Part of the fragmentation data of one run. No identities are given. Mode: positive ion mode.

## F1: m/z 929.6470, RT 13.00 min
-----
- 118.1325,"11"
- 277.1074,"11"
- 298.1771,"11"
- 305.1042,"21"
- 323.1105,"22"
- 337.1314,"13"
- 354.1675,"11"
- 372.1812,"30"
- 373.1840,"15"
- 390.1877,"24"
- 391.1981,"12"
- 501.3174,"11"
- 563.3680,"20"
- 565.2734,"15"
- 587.2193,"14"
- 675.5120,"12"
- 735.5347,"12"
- 814.5356,"17"
- 868.5899,"18"
- 868.6696,"19"
- 868.7153,"15"
- 869.6224,"35"
- 871.6284,"16"
- 872.6235,"14"
- 926.6639,"36"
- 927.6827,"24"
- 927.7068,"27"
- 929.6486,"100"
-----

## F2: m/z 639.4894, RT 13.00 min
-----
- 133.0612,"14"
- 151.0766,"24"
- 152.0766,"13"
- 161.0606,"12"
- 162.0603,"11"
- 179.0720,"56"
- 197.0818,"16"
- 197.9688,"9"
- 207.0627,"25"
- 208.0699,"10"
- 218.1132,"9"
- 225.0755,"100"
- 227.0825,"11"
- 236.1227,"11"
- 243.0885,"31"
- 264.1220,"10"
- 282.1358,"8"
- 355.2091,"31"
- 356.2135,"11"
- 356.2484,"8"
- 360.1909,"8"
- 467.3379,"22"
- 468.3416,"21"
- 598.5162,"12"
- 636.4531,"9"
- 637.4587,"12"
- 637.6149,"8"
- 639.4963,"12"
-----

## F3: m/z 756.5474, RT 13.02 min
-----
- 118.1239,"5"
- 122.0984,"13"
- 146.1153,"8"
- 147.0820,"5"
- 165.0521,"6"
- 185.0708,"3"
- 219.0703,"3"
- 246.1448,"3"
- 265.1146,"5"
- 274.1430,"11"
- 302.1410,"4"
- 318.1748,"4"
- 320.1490,"26"
- 321.1482,"8"
- 322.1520,"4"
- 360.1321,"3"
- 450.2769,"4"
- 472.2627,"11"
- 584.3994,"9"
- 585.3958,"6"
- 644.4094,"8"
- 645.4285,"5"
- 646.4132,"3"
- 696.5165,"13"
- 697.5240,"4"
- 753.5623,"7"
- 754.5469,"5"
- 756.5368,"100"
-----

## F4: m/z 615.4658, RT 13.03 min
-----
- 245.1138,"5"
- 357.2383,"3"
- 496.4050,"5"
- 545.4788,"4"
- 571.4769,"6"
- 573.4418,"4"
- 612.4321,"6"
- 612.4683,"5"
- 613.3433,"8"
- 613.4415,"46"
- 613.5071,"4"
- 613.5369,"13"
- 615.4568,"100"
-----

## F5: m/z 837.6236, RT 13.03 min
-----
- 272.1620,"3"
- 282.1521,"3"
- 300.1615,"5"
- 318.1692,"2"
- 346.1667,"9"
- 491.2080,"7"
- 492.2199,"3"
- 503.2449,"70"
- 504.2480,"4"
- 521.2543,"23"
- 564.2339,"4"
- 565.2457,"100"
- 566.2421,"4"
- 670.4305,"3"
- 730.4567,"5"
- 731.4526,"2"
- 782.5510,"9"
- 783.6924,"2"
- 833.5914,"3"
- 834.5861,"3"
- 835.5671,"4"
-----

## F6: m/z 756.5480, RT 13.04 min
-----
- 118.1224,"4"
- 122.0961,"2"
- 146.1189,"3"
- 228.1377,"2"
- 246.1481,"4"
- 256.1330,"7"
- 274.1446,"10"
- 284.1277,"3"
- 292.1585,"5"
- 302.1389,"5"
- 303.1376,"3"
- 317.1743,"3"
- 320.1502,"35"
- 321.1518,"10"
- 322.1519,"2"
- 472.2659,"6"
- 473.2749,"2"
- 532.2855,"3"
- 584.3922,"14"
- 585.3934,"6"
- 586.3938,"2"
- 644.4141,"11"
- 645.4144,"5"
- 646.4192,"2"
- 696.5181,"18"
- 697.5186,"7"
- 698.5224,"2"
- 756.5386,"100"
-----

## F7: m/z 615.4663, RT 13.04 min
-----
- 108.0861,"3"
- 199.0927,"8"
- 236.1611,"5"
- 415.5093,"6"
- 571.5080,"4"
- 573.4301,"4"
- 600.5150,"5"
- 611.4235,"4"
- 612.4337,"11"
- 612.5148,"5"
- 613.3322,"7"
- 613.4454,"83"
- 613.9281,"6"
- 615.4586,"100"
-----

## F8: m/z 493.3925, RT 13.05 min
-----
- 105.0701,"6"
- 269.1403,"5"
- 277.8355,"6"
- 381.2611,"12"
- 490.1639,"5"
- 491.4224,"5"
- 493.3854,"100"
-----

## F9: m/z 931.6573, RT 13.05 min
-----
- 259.0962,"7"
- 270.1489,"8"
- 277.0994,"8"
- 303.1468,"6"
- 305.1012,"6"
- 306.1101,"7"
- 323.1120,"25"
- 324.1161,"8"
- 331.1952,"6"
- 372.1829,"9"
- 532.1148,"6"
- 567.2537,"7"
- 587.2219,"10"
- 756.5374,"7"
- 759.5035,"8"
- 816.5579,"6"
- 817.5312,"8"
- 868.0543,"6"
- 868.6401,"8"
- 869.6391,"11"
- 870.6283,"6"
- 871.6175,"23"
- 872.6359,"9"
- 927.6827,"9"
- 928.6182,"29"
- 928.6849,"47"
- 929.6553,"54"
- 931.6443,"100"
-----

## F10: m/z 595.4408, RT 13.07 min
-----
- 95.0856,"1"
- 130.1003,"1"
- 133.0909,"1"
- 151.1419,"1"
- 177.1647,"2"
- 203.0675,"1"
- 221.2229,"1"
- 230.0908,"1"
- 275.1994,"1"
- 283.2834,"1"
- 310.3110,"1"
- 315.1870,"1"
- 316.1973,"1"
- 317.2070,"1"
- 318.2140,"1"
- 370.0929,"1"
- 396.3213,"1"
- 435.3592,"1"
- 553.4318,"1"
- 577.5128,"1"
- 590.2496,"1"
- 592.4590,"1"
- 592.5598,"2"
- 593.4131,"2"
- 593.4831,"2"
- 595.4326,"100"
-----

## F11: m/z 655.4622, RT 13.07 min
-----
- 123.0793,"6"
- 165.1255,"5"
- 177.0853,"5"
- 207.0633,"8"
- 215.0673,"10"
- 225.0749,"21"
- 227.0635,"8"
- 243.0828,"8"
- 264.1203,"13"
- 282.1308,"6"
- 304.1121,"5"
- 355.2101,"7"
- 356.2084,"5"
- 416.2941,"5"
- 434.2518,"22"
- 435.2530,"6"
- 467.3349,"9"
- 468.3439,"5"
- 469.3489,"7"
- 509.3937,"6"
- 546.3768,"42"
- 547.3819,"7"
- 595.4307,"28"
- 596.4321,"15"
- 597.4449,"7"
- 598.4453,"5"
- 652.4602,"7"
- 655.4550,"100"
-----

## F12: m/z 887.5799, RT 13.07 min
-----
- 154.1117,"11"
- 262.8567,"15"
- 475.2117,"14"
- 487.2466,"9"
- 516.2282,"17"
- 531.2365,"30"
- 532.2413,"18"
- 537.2214,"11"
- 548.2461,"12"
- 549.2471,"19"
- 550.2529,"12"
- 551.2532,"12"
- 559.2326,"13"
- 560.2349,"16"
- 577.2341,"12"
- 591.1803,"10"
- 591.2560,"100"
- 592.2581,"37"
- 593.2701,"12"
- 608.2578,"13"
- 608.3127,"13"
- 609.2687,"54"
- 610.2748,"32"
- 611.2668,"29"
- 869.5487,"29"
- 870.5691,"20"
- 885.5229,"15"
- 885.5685,"10"
-----

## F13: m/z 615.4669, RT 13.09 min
-----
- 197.1315,"3"
- 305.2079,"7"
- 333.2373,"9"
- 334.2395,"3"
- 335.2490,"4"
- 362.2482,"3"
- 499.4136,"2"
- 555.4371,"3"
- 573.4515,"2"
- 573.5089,"4"
- 597.4792,"3"
- 599.5148,"3"
- 612.4256,"2"
- 612.5389,"4"
- 612.6030,"3"
- 613.3421,"9"
- 613.4486,"15"
- 613.5130,"5"
- 613.5267,"6"
- 613.6267,"2"
- 615.4586,"100"
-----

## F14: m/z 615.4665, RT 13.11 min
-----
- 108.0855,"1"
- 122.0947,"2"
- 133.1034,"2"
- 146.1203,"4"
- 161.1325,"1"
- 163.1548,"1"
- 177.0882,"2"
- 275.2923,"2"
- 305.2058,"3"
- 307.2215,"2"
- 310.2406,"1"
- 331.2286,"2"
- 333.2401,"9"
- 359.2522,"3"
- 360.2807,"1"
- 555.4345,"1"
- 556.4327,"1"
- 573.4559,"2"
- 598.4649,"1"
- 612.4230,"3"
- 612.5326,"3"
- 613.3517,"3"
- 613.4401,"11"
- 613.5280,"6"
- 613.5981,"2"
- 615.4590,"100"
-----

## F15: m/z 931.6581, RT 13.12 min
-----
- 118.0766,"7"
- 259.0976,"8"
- 261.1091,"10"
- 277.1132,"7"
- 287.0925,"9"
- 305.1018,"22"
- 323.1159,"26"
- 341.2528,"7"
- 571.4254,"7"
- 588.2678,"7"
- 608.2488,"7"
- 610.2493,"8"
- 615.4423,"7"
- 644.4099,"9"
- 651.2761,"9"
- 756.5354,"7"
- 811.6019,"7"
- 819.5178,"8"
- 869.6371,"9"
- 870.6230,"10"
- 871.6340,"13"
- 872.6261,"8"
- 873.6285,"10"
- 927.3015,"7"
- 928.6105,"22"
- 928.6874,"43"
- 929.6666,"33"
- 931.6482,"100"
-----

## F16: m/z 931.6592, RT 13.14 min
-----
- 213.1295,"6"
- 277.1091,"8"
- 287.0953,"13"
- 305.1009,"11"
- 323.1122,"32"
- 324.1155,"9"
- 325.1134,"6"
- 326.1804,"5"
- 354.1756,"6"
- 362.1554,"8"
- 363.2569,"6"
- 461.2985,"6"
- 591.2816,"7"
- 609.2572,"7"
- 651.2662,"5"
- 655.3331,"7"
- 681.5161,"5"
- 759.4913,"13"
- 811.5883,"5"
- 868.6540,"6"
- 870.6221,"9"
- 871.6347,"14"
- 872.6032,"6"
- 927.6843,"5"
- 928.6827,"31"
- 928.7973,"7"
- 929.6551,"18"
- 931.6475,"100"
-----

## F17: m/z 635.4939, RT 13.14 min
-----
- 122.0961,"4"
- 191.1757,"3"
- 207.0688,"3"
- 252.0715,"3"
- 353.2308,"14"
- 354.2324,"6"
- 387.2241,"5"
- 398.1786,"3"
- 407.3124,"3"
- 467.3318,"4"
- 579.4361,"3"
- 593.4517,"4"
- 597.4857,"3"
- 631.4990,"3"
- 632.5138,"3"
- 632.5945,"5"
- 633.4272,"13"
- 633.4669,"9"
- 633.5091,"7"
- 633.5592,"6"
- 633.6204,"5"
- 635.4844,"100"
-----

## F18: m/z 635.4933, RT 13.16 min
-----
- 111.1200,"3"
- 121.0985,"2"
- 123.1147,"2"
- 207.0675,"3"
- 228.7746,"2"
- 241.0640,"3"
- 309.2541,"2"
- 311.1862,"4"
- 351.2291,"2"
- 353.2285,"16"
- 354.2372,"4"
- 367.2497,"2"
- 381.2406,"4"
- 480.3112,"2"
- 579.4418,"3"
- 593.4299,"4"
- 594.4511,"3"
- 600.9047,"2"
- 607.4637,"3"
- 617.5730,"2"
- 618.3510,"2"
- 631.4485,"3"
- 632.4492,"4"
- 632.5188,"3"
- 632.5746,"2"
- 633.4276,"11"
- 633.5328,"3"
- 635.4849,"100"
-----

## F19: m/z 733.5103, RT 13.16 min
-----
- 122.0929,"6"
- 128.1060,"6"
- 136.1131,"5"
- 146.1175,"9"
- 165.0541,"6"
- 216.0751,"4"
- 256.1322,"4"
- 320.1448,"9"
- 321.1553,"5"
- 381.2423,"4"
- 395.2429,"5"
- 500.3965,"6"
- 562.4013,"4"
- 567.2607,"5"
- 607.3831,"5"
- 729.5735,"10"
- 730.5667,"12"
- 731.4050,"7"
- 731.4901,"9"
- 731.5586,"5"
- 731.7334,"4"
- 733.5005,"100"
-----

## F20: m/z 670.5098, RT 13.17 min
-----
- 122.0948,"8"
- 146.1157,"3"
- 177.0916,"6"
- 193.1219,"3"
- 269.2049,"4"
- 316.1168,"3"
- 334.1277,"4"
- 337.2392,"3"
- 409.2877,"3"
- 428.2427,"5"
- 446.2507,"20"
- 447.2507,"5"
- 558.3738,"24"
- 559.3697,"5"
- 560.3751,"3"
- 626.5455,"3"
- 629.3803,"6"
- 631.5909,"4"
- 655.6124,"3"
- 667.3924,"3"
- 667.4927,"5"
- 667.5424,"6"
- 667.6956,"3"
- 668.4013,"3"
- 668.5009,"4"
- 668.6100,"3"
- 668.6471,"4"
- 670.5001,"100"
-----

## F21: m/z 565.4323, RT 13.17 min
-----
- 109.1024,"5"
- 119.0812,"6"
- 121.0978,"5"
- 123.1166,"5"
- 145.1027,"5"
- 157.1007,"5"
- 169.1028,"9"
- 174.1369,"4"
- 223.2337,"6"
- 282.2770,"13"
- 299.3032,"5"
- 310.3101,"12"
- 315.2247,"7"
- 329.2254,"7"
- 474.3896,"9"
- 475.3902,"14"
- 562.3922,"7"
- 562.4965,"8"
- 562.5291,"9"
- 562.6139,"6"
- 563.3604,"4"
- 563.5244,"7"
- 565.4245,"100"
-----

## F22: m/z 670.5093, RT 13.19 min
-----
- 108.0787,"9"
- 122.0959,"12"
- 146.1167,"4"
- 163.0620,"7"
- 173.1347,"5"
- 177.0909,"6"
- 237.1616,"5"
- 246.2172,"5"
- 312.2865,"4"
- 316.1132,"4"
- 334.1305,"7"
- 428.2405,"6"
- 446.2524,"18"
- 447.2506,"6"
- 543.4420,"6"
- 558.3735,"41"
- 559.3798,"19"
- 572.4949,"4"
- 573.4286,"4"
- 573.5099,"17"
- 575.5179,"4"
- 609.4818,"5"
- 667.4921,"4"
- 667.5529,"12"
- 670.4996,"100"
-----

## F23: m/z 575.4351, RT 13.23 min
-----
- 107.0882,"1"
- 109.1015,"2"
- 137.0583,"1"
- 139.0397,"1"
- 160.0898,"1"
- 163.1450,"2"
- 185.1338,"1"
- 189.1640,"1"
- 195.1092,"2"
- 200.0656,"2"
- 239.0512,"1"
- 333.1695,"2"
- 334.1750,"1"
- 339.0787,"1"
- 351.1810,"8"
- 352.1909,"2"
- 403.4579,"1"
- 407.7035,"1"
- 463.3048,"15"
- 464.3104,"8"
- 465.3058,"3"
- 543.4466,"1"
- 573.4109,"1"
- 573.4235,"4"
- 573.4391,"1"
- 573.4573,"3"
- 573.5003,"5"
- 575.4314,"100"
-----

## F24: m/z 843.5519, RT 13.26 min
-----
- 146.1174,"6"
- 226.1861,"7"
- 279.0860,"6"
- 283.1247,"7"
- 346.1635,"10"
- 449.1866,"5"
- 476.2752,"7"
- 491.2094,"11"
- 502.2566,"7"
- 503.2470,"55"
- 504.2442,"28"
- 505.2538,"11"
- 521.2525,"14"
- 522.2554,"8"
- 523.2696,"7"
- 524.2729,"8"
- 538.2590,"5"
- 564.2462,"7"
- 565.2456,"100"
- 566.2485,"46"
- 567.2607,"6"
- 568.2737,"5"
- 569.2935,"7"
- 569.3685,"5"
- 592.3941,"7"
- 621.3520,"8"
- 840.6254,"13"
- 843.5406,"77"
-----

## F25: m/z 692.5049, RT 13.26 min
-----
- 109.0975,"4"
- 122.0938,"7"
- 123.1181,"3"
- 146.1176,"8"
- 380.1834,"2"
- 398.1990,"2"
- 412.2017,"3"
- 453.3451,"2"
- 460.4007,"3"
- 591.5581,"3"
- 633.3869,"4"
- 652.5594,"3"
- 674.4874,"2"
- 674.6090,"3"
- 675.4750,"3"
- 688.4522,"3"
- 688.5601,"5"
- 689.5071,"8"
- 689.6046,"5"
- 689.6807,"4"
- 690.4800,"3"
- 690.5377,"4"
- 690.6225,"4"
- 690.6862,"8"
- 692.4973,"100"
-----

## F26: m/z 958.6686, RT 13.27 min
-----
- 146.1141,"6"
- 304.1247,"9"
- 313.1084,"6"
- 321.1432,"6"
- 331.1172,"13"
- 332.1927,"6"
- 342.1691,"10"
- 349.1293,"22"
- 350.1302,"15"
- 388.1781,"10"
- 404.1919,"7"
- 405.1888,"12"
- 406.1873,"6"
- 423.2086,"15"
- 730.3011,"7"
- 790.4678,"9"
- 847.5167,"9"
- 896.6147,"12"
- 897.6174,"8"
- 898.6386,"13"
- 899.6496,"9"
- 901.5881,"11"
- 902.6046,"10"
- 902.6411,"8"
- 955.5613,"7"
- 955.6451,"6"
- 956.6459,"51"
- 958.6552,"100"
-----

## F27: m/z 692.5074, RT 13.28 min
-----
- 108.0808,"2"
- 119.0881,"1"
- 121.0604,"1"
- 122.0970,"2"
- 128.1066,"2"
- 146.1177,"2"
- 147.1264,"1"
- 157.1041,"1"
- 223.1608,"1"
- 259.2042,"1"
- 282.1445,"2"
- 287.1483,"1"
- 378.1801,"2"
- 387.3077,"1"
- 412.1899,"4"
- 414.1881,"2"
- 458.3894,"2"
- 467.7856,"1"
- 525.4502,"1"
- 618.4686,"1"
- 620.4631,"1"
- 649.5435,"2"
- 674.4913,"2"
- 675.5424,"1"
- 689.5297,"2"
- 690.5159,"3"
- 690.7000,"2"
- 692.5005,"100"
-----

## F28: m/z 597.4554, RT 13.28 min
-----
- 137.1356,"4"
- 201.1601,"4"
- 294.3147,"6"
- 307.1181,"5"
- 312.3236,"4"
- 313.1761,"3"
- 341.2146,"3"
- 523.2673,"3"
- 528.3835,"5"
- 557.8679,"5"
- 576.5551,"3"
- 577.6039,"5"
- 594.4522,"4"
- 594.5731,"6"
- 595.4337,"62"
- 595.4995,"5"
- 597.4509,"100"
-----

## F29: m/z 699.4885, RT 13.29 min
-----
- 109.0042,"4"
- 122.0963,"5"
- 128.1022,"3"
- 141.1793,"5"
- 146.1194,"6"
- 339.2668,"3"
- 437.2722,"4"
- 460.3837,"5"
- 475.3973,"4"
- 527.4031,"4"
- 579.4406,"14"
- 580.4407,"10"
- 597.4523,"13"
- 598.4489,"6"
- 613.4445,"13"
- 614.4482,"12"
- 639.4590,"18"
- 640.4690,"11"
- 641.4708,"4"
- 653.5315,"4"
- 695.4983,"10"
- 696.4993,"17"
- 696.5965,"15"
- 696.7478,"5"
- 697.4986,"8"
- 697.6138,"10"
- 697.6702,"5"
- 699.4816,"100"
-----

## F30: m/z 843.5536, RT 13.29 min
-----
- 46.0073,"13"
- 137.1138,"12"
- 232.2263,"12"
- 251.1025,"13"
- 279.0757,"14"
- 290.1522,"12"
- 305.1451,"13"
- 491.2201,"15"
- 503.2435,"60"
- 504.2536,"42"
- 505.2495,"13"
- 521.2523,"35"
- 522.2562,"43"
- 523.3287,"11"
- 554.2568,"12"
- 564.2327,"19"
- 565.2472,"100"
- 566.2498,"70"
- 567.3068,"16"
- 570.2903,"18"
- 671.4651,"15"
- 733.4913,"26"
- 783.5856,"21"
- 784.5865,"11"
- 840.6243,"13"
- 841.6045,"15"
- 841.6481,"33"
- 841.7216,"12"
-----

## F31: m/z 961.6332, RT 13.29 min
-----
- 242.0753,"6"
- 275.1296,"6"
- 285.1165,"7"
- 297.2070,"6"
- 303.1248,"7"
- 304.1212,"7"
- 313.1023,"7"
- 321.1329,"15"
- 322.1395,"7"
- 331.1180,"22"
- 344.1893,"7"
- 349.1291,"32"
- 350.1323,"8"
- 367.1420,"15"
- 406.1872,"11"
- 423.1912,"6"
- 647.4457,"9"
- 786.5023,"10"
- 790.4636,"6"
- 898.6384,"15"
- 899.6337,"8"
- 901.5964,"7"
- 902.6038,"7"
- 903.6241,"7"
- 957.6375,"10"
- 958.6645,"87"
- 959.6641,"42"
- 961.6264,"100"
-----

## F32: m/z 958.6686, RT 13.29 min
-----
- 193.8552,"7"
- 303.1214,"21"
- 321.1349,"10"
- 331.1263,"6"
- 343.1663,"7"
- 349.1273,"30"
- 350.1324,"7"
- 351.1290,"9"
- 360.1793,"9"
- 367.1431,"9"
- 368.1591,"6"
- 370.1639,"8"
- 388.1701,"9"
- 389.1865,"6"
- 405.1953,"8"
- 406.1867,"14"
- 407.1844,"6"
- 423.1993,"13"
- 575.3930,"6"
- 849.5054,"11"
- 896.6233,"6"
- 897.6270,"8"
- 898.6463,"10"
- 901.6013,"8"
- 902.6218,"8"
- 955.6343,"11"
- 956.6440,"32"
- 958.6623,"100"
-----

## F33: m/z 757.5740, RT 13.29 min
-----
- 146.1190,"12"
- 176.1438,"6"
- 223.0672,"5"
- 281.0557,"5"
- 371.1025,"11"
- 373.1024,"6"
- 376.2602,"8"
- 403.2655,"9"
- 404.2526,"6"
- 431.2555,"7"
- 432.2444,"9"
- 460.3865,"7"
- 515.3805,"12"
- 517.3810,"6"
- 543.3685,"11"
- 562.3782,"5"
- 584.3982,"6"
- 645.4447,"20"
- 645.5333,"6"
- 646.4434,"6"
- 753.6135,"7"
- 754.5303,"5"
- 754.6657,"6"
- 755.3787,"8"
- 755.5580,"7"
- 755.6011,"6"
- 755.7351,"6"
- 757.5676,"100"
-----

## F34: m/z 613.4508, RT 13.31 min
-----
- 122.1008,"5"
- 203.1841,"5"
- 333.0739,"4"
- 333.1970,"6"
- 333.2469,"4"
- 358.3510,"3"
- 423.3883,"3"
- 595.4823,"4"
- 595.5267,"5"
- 610.4553,"6"
- 610.5014,"6"
- 610.6385,"5"
- 611.3360,"4"
- 611.4326,"18"
- 611.5223,"13"
- 611.6208,"5"
- 613.4446,"100"
-----

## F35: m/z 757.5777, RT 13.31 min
-----
- 82.9685,"4"
- 94.0665,"4"
- 122.1006,"5"
- 146.1182,"7"
- 176.1238,"3"
- 225.0378,"4"
- 299.0685,"4"
- 300.0603,"10"
- 371.1051,"6"
- 372.0949,"5"
- 431.2497,"8"
- 432.2508,"5"
- 434.2381,"4"
- 436.2796,"4"
- 451.2706,"6"
- 515.3826,"7"
- 516.3834,"9"
- 534.3370,"3"
- 543.3688,"5"
- 544.3572,"6"
- 561.3986,"5"
- 645.4451,"16"
- 645.5591,"5"
- 648.4460,"4"
- 685.1831,"3"
- 754.5377,"6"
- 754.7060,"5"
- 757.5705,"100"
-----

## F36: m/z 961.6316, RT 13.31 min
-----
- 136.1237,"8"
- 146.1181,"8"
- 218.1301,"7"
- 229.1244,"8"
- 267.0978,"8"
- 275.1269,"10"
- 321.1408,"10"
- 331.1191,"21"
- 349.1270,"37"
- 360.1827,"7"
- 361.2032,"7"
- 367.1385,"23"
- 388.1791,"8"
- 405.2123,"9"
- 406.1847,"22"
- 423.2017,"13"
- 519.3166,"8"
- 786.4977,"7"
- 898.6600,"9"
- 899.6540,"11"
- 900.3566,"7"
- 901.6017,"18"
- 902.6231,"18"
- 903.6099,"7"
- 957.6487,"18"
- 958.6617,"71"
- 959.6636,"79"
- 961.6240,"100"
-----

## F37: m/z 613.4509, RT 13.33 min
-----
- 107.0879,"4"
- 118.1199,"4"
- 135.1276,"5"
- 147.1222,"4"
- 187.1413,"4"
- 227.1985,"5"
- 229.1964,"5"
- 231.1210,"4"
- 263.1574,"4"
- 297.2556,"3"
- 301.2069,"4"
- 305.2111,"6"
- 313.2215,"3"
- 333.2479,"4"
- 353.2196,"4"
- 359.4244,"4"
- 511.4871,"6"
- 583.5040,"4"
- 609.4510,"3"
- 610.4526,"5"
- 610.4625,"9"
- 610.4811,"13"
- 610.5463,"5"
- 611.3187,"4"
- 611.4466,"6"
- 611.5165,"12"
- 611.5732,"4"
- 613.4459,"100"
-----

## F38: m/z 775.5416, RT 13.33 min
-----
- 146.1136,"5"
- 187.1100,"2"
- 214.1476,"3"
- 219.0606,"2"
- 227.1743,"2"
- 265.0728,"4"
- 267.0845,"3"
- 289.2754,"3"
- 335.2205,"8"
- 392.2928,"3"
- 401.2909,"3"
- 477.1981,"3"
- 479.2180,"3"
- 548.3170,"4"
- 551.2811,"3"
- 552.2819,"2"
- 645.4015,"3"
- 663.4095,"13"
- 664.4174,"5"
- 665.4215,"6"
- 719.5422,"2"
- 772.5169,"2"
- 772.5668,"3"
- 772.6359,"3"
- 772.7477,"3"
- 773.5836,"6"
- 773.6309,"6"
- 775.5336,"100"
-----

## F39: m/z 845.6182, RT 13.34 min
-----
- 279.0826,"13"
- 305.1501,"12"
- 503.2390,"66"
- 504.2415,"11"
- 521.2541,"12"
- 533.2548,"21"
- 553.2388,"11"
- 554.2457,"10"
- 561.3398,"11"
- 565.2466,"41"
- 566.2467,"47"
- 567.2480,"10"
- 567.2823,"17"
- 568.3286,"13"
- 569.2715,"22"
- 570.2784,"11"
- 592.2686,"21"
- 593.2731,"42"
- 594.2839,"12"
- 601.4169,"12"
- 762.5950,"10"
- 783.5863,"27"
- 784.5975,"14"
- 785.5975,"12"
- 842.6464,"42"
- 843.5281,"49"
- 843.6067,"64"
- 845.6094,"100"
-----

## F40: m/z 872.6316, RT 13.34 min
-----
- 122.0910,"10"
- 128.1099,"7"
- 146.1148,"10"
- 191.1840,"8"
- 234.1304,"8"
- 277.0946,"7"
- 288.1020,"6"
- 290.1804,"6"
- 305.0990,"8"
- 323.1161,"26"
- 329.1756,"8"
- 362.1577,"9"
- 374.1870,"10"
- 380.1734,"15"
- 420.2018,"6"
- 520.2354,"6"
- 522.2480,"11"
- 532.3359,"6"
- 593.2888,"14"
- 594.2587,"6"
- 595.2415,"7"
- 760.5056,"10"
- 760.5740,"7"
- 761.5105,"8"
- 812.5969,"7"
- 869.6661,"10"
- 870.6078,"24"
- 872.6242,"100"
-----

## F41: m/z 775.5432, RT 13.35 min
-----
- 122.0939,"3"
- 146.1172,"6"
- 147.1188,"4"
- 151.0787,"3"
- 247.0639,"3"
- 249.0857,"4"
- 267.0873,"5"
- 268.0882,"7"
- 278.2770,"4"
- 285.0967,"4"
- 319.1854,"3"
- 335.2245,"4"
- 336.2311,"4"
- 351.2521,"3"
- 391.2801,"3"
- 396.1902,"3"
- 551.2888,"6"
- 663.4066,"26"
- 664.4174,"11"
- 665.4198,"7"
- 717.5356,"5"
- 719.4554,"3"
- 720.4722,"3"
- 771.4504,"4"
- 773.4213,"4"
- 773.6003,"3"
- 773.6569,"3"
- 775.5352,"100"
-----

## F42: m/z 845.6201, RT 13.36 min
-----
- 146.1198,"11"
- 492.2160,"8"
- 503.2432,"40"
- 504.2505,"14"
- 505.2475,"10"
- 521.2502,"13"
- 533.2543,"18"
- 565.2456,"31"
- 565.3227,"9"
- 566.2399,"16"
- 567.3010,"11"
- 568.2635,"7"
- 569.2745,"18"
- 570.2877,"9"
- 592.2725,"17"
- 593.2736,"22"
- 594.2784,"15"
- 673.4545,"7"
- 731.5428,"8"
- 733.4899,"15"
- 734.4935,"11"
- 762.6171,"9"
- 784.6049,"8"
- 785.5931,"9"
- 842.6407,"14"
- 843.5287,"41"
- 843.6080,"55"
- 845.6124,"100"
-----

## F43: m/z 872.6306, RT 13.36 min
-----
- 122.0965,"11"
- 146.1204,"11"
- 249.1157,"8"
- 259.0958,"8"
- 260.1064,"10"
- 277.1051,"10"
- 298.1471,"8"
- 305.1071,"11"
- 323.1121,"29"
- 328.1840,"8"
- 375.1977,"9"
- 588.3551,"8"
- 593.2782,"9"
- 594.2745,"8"
- 700.4772,"13"
- 704.4513,"11"
- 759.4815,"14"
- 760.4843,"18"
- 812.5898,"8"
- 812.6115,"9"
- 813.6024,"8"
- 814.4059,"8"
- 814.6082,"8"
- 815.5574,"17"
- 869.6642,"11"
- 870.5147,"8"
- 870.6046,"34"
- 872.6190,"100"
-----

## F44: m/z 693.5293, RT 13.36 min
-----
- 122.0943,"4"
- 146.1186,"12"
- 147.1172,"4"
- 201.0989,"6"
- 206.1275,"6"
- 208.1110,"6"
- 267.0857,"5"
- 272.2520,"6"
- 297.1006,"6"
- 333.2002,"6"
- 411.2709,"12"
- 458.3871,"6"
- 459.4078,"5"
- 460.3921,"5"
- 468.4351,"6"
- 575.4706,"6"
- 639.4619,"6"
- 649.5618,"4"
- 674.5976,"4"
- 676.3672,"6"
- 689.0412,"7"
- 690.5413,"7"
- 690.5779,"7"
- 690.6470,"5"
- 690.6879,"7"
- 691.4609,"15"
- 691.5861,"10"
- 693.5293,"100"
-----

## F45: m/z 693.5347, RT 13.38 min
-----
- 122.0998,"9"
- 139.0770,"5"
- 146.1131,"9"
- 299.2127,"4"
- 341.1541,"4"
- 411.2689,"6"
- 458.3841,"5"
- 527.8122,"4"
- 557.4426,"4"
- 632.4722,"4"
- 639.4619,"4"
- 649.5331,"4"
- 651.4758,"4"
- 652.4890,"3"
- 653.5786,"3"
- 672.6246,"3"
- 690.5204,"5"
- 691.4715,"9"
- 691.5426,"4"
- 691.6062,"4"
- 691.6845,"5"
- 693.5306,"100"
-----

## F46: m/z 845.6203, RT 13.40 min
-----
- 207.1041,"4"
- 215.0745,"4"
- 217.0851,"3"
- 235.0966,"4"
- 279.0868,"9"
- 280.0900,"4"
- 297.0941,"7"
- 491.3442,"3"
- 504.2514,"4"
- 521.2592,"4"
- 565.2427,"11"
- 566.2487,"7"
- 568.2667,"4"
- 569.2791,"9"
- 621.3530,"4"
- 673.4635,"6"
- 730.5233,"3"
- 733.4872,"13"
- 734.4981,"5"
- 735.5001,"3"
- 784.6082,"4"
- 785.5872,"12"
- 786.5887,"7"
- 787.6099,"4"
- 842.6464,"10"
- 843.5413,"7"
- 843.6121,"20"
- 845.6096,"100"
-----

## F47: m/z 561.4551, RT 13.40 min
-----
- 173.0961,"6"
- 227.1892,"7"
- 305.2085,"18"
- 305.2420,"6"
- 306.2160,"4"
- 529.4072,"6"
- 536.2708,"6"
- 558.4891,"13"
- 559.1346,"5"
- 559.3347,"8"
- 559.3796,"23"
- 559.4981,"16"
- 561.4478,"100"
-----

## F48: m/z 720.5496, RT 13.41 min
-----
- 146.1191,"21"
- 234.1500,"10"
- 241.0673,"7"
- 254.1346,"7"
- 260.1301,"10"
- 278.1397,"31"
- 280.1543,"9"
- 325.1444,"10"
- 333.1563,"7"
- 369.1987,"8"
- 384.1660,"9"
- 390.2685,"12"
- 392.2827,"7"
- 436.2707,"14"
- 452.3021,"14"
- 496.2913,"29"
- 548.3973,"9"
- 549.3871,"10"
- 566.3954,"13"
- 608.4185,"17"
- 609.4158,"11"
- 610.4222,"8"
- 717.5242,"10"
- 717.5990,"7"
- 718.3134,"7"
- 718.5145,"7"
- 718.6803,"7"
- 720.5435,"100"
-----

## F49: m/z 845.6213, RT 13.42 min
-----
- 146.1157,"3"
- 207.0994,"4"
- 235.0941,"5"
- 251.0887,"3"
- 261.0761,"3"
- 279.0860,"17"
- 280.0883,"5"
- 297.0978,"10"
- 325.1703,"3"
- 503.2431,"5"
- 561.3351,"6"
- 565.2448,"7"
- 566.2497,"6"
- 568.2634,"4"
- 569.2699,"6"
- 570.2745,"5"
- 673.4565,"7"
- 730.5248,"3"
- 733.4796,"9"
- 734.4847,"3"
- 783.5880,"4"
- 784.5728,"4"
- 785.5864,"11"
- 786.5874,"7"
- 787.5970,"4"
- 842.6440,"8"
- 843.6077,"15"
- 845.6095,"100"
-----

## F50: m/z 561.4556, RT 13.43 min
-----
- 97.1089,"7"
- 149.1339,"8"
- 173.1348,"8"
- 305.2051,"27"
- 306.2036,"13"
- 429.9046,"7"
- 558.4639,"7"
- 559.3833,"24"
- 559.4457,"10"
- 559.4930,"13"
- 561.4473,"100"
-----

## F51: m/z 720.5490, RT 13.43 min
-----
- 122.0977,"26"
- 146.1148,"29"
- 174.1332,"15"
- 234.1488,"24"
- 260.1264,"20"
- 261.1386,"14"
- 278.1386,"53"
- 280.1800,"21"
- 324.1454,"43"
- 325.1415,"12"
- 390.2677,"19"
- 392.2791,"14"
- 436.2697,"21"
- 452.2995,"27"
- 455.2811,"13"
- 464.4342,"15"
- 496.2886,"39"
- 497.2924,"26"
- 498.3028,"15"
- 548.3920,"20"
- 608.4143,"100"
- 609.4209,"44"
- 610.4037,"15"
- 660.5460,"12"
- 699.6412,"12"
- 707.6108,"17"
- 717.5101,"15"
- 717.5873,"14"
-----

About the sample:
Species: Cyanobacteria
Acquired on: maXis
Study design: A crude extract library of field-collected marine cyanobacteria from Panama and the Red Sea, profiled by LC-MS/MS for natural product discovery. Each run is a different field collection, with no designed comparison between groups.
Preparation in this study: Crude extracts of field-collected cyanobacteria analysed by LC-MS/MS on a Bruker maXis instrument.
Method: maXis LC-MS/MS
Material: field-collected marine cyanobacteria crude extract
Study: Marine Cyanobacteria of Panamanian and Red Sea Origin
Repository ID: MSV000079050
